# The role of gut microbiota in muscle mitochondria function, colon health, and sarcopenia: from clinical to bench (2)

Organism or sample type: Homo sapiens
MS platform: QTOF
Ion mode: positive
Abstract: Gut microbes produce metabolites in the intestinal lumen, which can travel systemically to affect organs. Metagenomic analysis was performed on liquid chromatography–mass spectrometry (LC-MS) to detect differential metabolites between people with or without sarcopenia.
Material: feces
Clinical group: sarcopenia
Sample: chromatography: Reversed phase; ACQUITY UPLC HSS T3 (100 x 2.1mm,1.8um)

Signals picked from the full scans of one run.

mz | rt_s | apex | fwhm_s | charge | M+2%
142.954 | 103 | 4.3e2 | 42 | - | -
487.141 | 103 | 3.7e2 | 4 | - | -
276.108 | 103 | 3.6e2 | 5 | - | -
295.129 | 103 | 3.5e2 | 7 | - | -
130.050 | 103 | 3.4e2 | 10 | - | -
272.936 | 103 | 3.2e2 | 5 | - | -
112.050 | 103 | 1.5e3 | 5 | - | -
262.111 | 103 | 7.6e2 | 3 | - | -
426.176 | 103 | 3.5e2 | 3 | - | -
359.193 | 103 | 3.1e2 | 2 | - | -
189.124 | 104 | 1.6e3 | 5 | - | -
452.176 | 104 | 1.5e3 | 3 | - | -
219.133 | 104 | 1.1e3 | 5 | - | -
271.129 | 104 | 5.8e2 | 11 | - | -
255.141 | 104 | 5.1e2 | 13 | - | -
294.181 | 104 | 4.1e2 | 5 | - | -
258.134 | 104 | 3.6e2 | 6 | - | -
170.996 | 104 | 3.1e2 | 4 | - | -
457.131 | 104 | 1.0e3 | 4 | - | -
196.106 | 104 | 6.1e2 | 5 | - | -
285.154 | 104 | 4.5e2 | 6 | - | -
153.979 | 104 | 4.4e2 | 47 | - | -
448.203 | 104 | 3.0e2 | 4 | - | -
203.059 | 105 | 1.7e3 | 4 | - | -
132.102 | 105 | 1.5e3 | 7 | - | -
147.047 | 105 | 1.3e3 | 4 | - | -
159.113 | 105 | 7.8e2 | 5 | - | -
245.150 | 105 | 6.5e2 | 4 | - | -
261.096 | 105 | 5.8e2 | 3 | - | -
101.060 | 105 | 5.5e2 | 6 | - | -
171.981 | 105 | 4.5e2 | 27 | - | -
170.002 | 105 | 4.3e2 | 3 | - | -
318.166 | 105 | 3.7e2 | 3 | - | -
170.081 | 105 | 1.5e3 | 8 | - | -
341.123 | 105 | 4.3e2 | 2 | - | -
249.124 | 105 | 3.1e2 | 7 | - | -
468.170 | 105 | 3.0e2 | 8 | - | -
131.950 | 106 | 1.4e3 | 63 | - | -
111.044 | 106 | 1.4e3 | 4 | - | -
197.081 | 106 | 1.1e3 | 3 | - | -
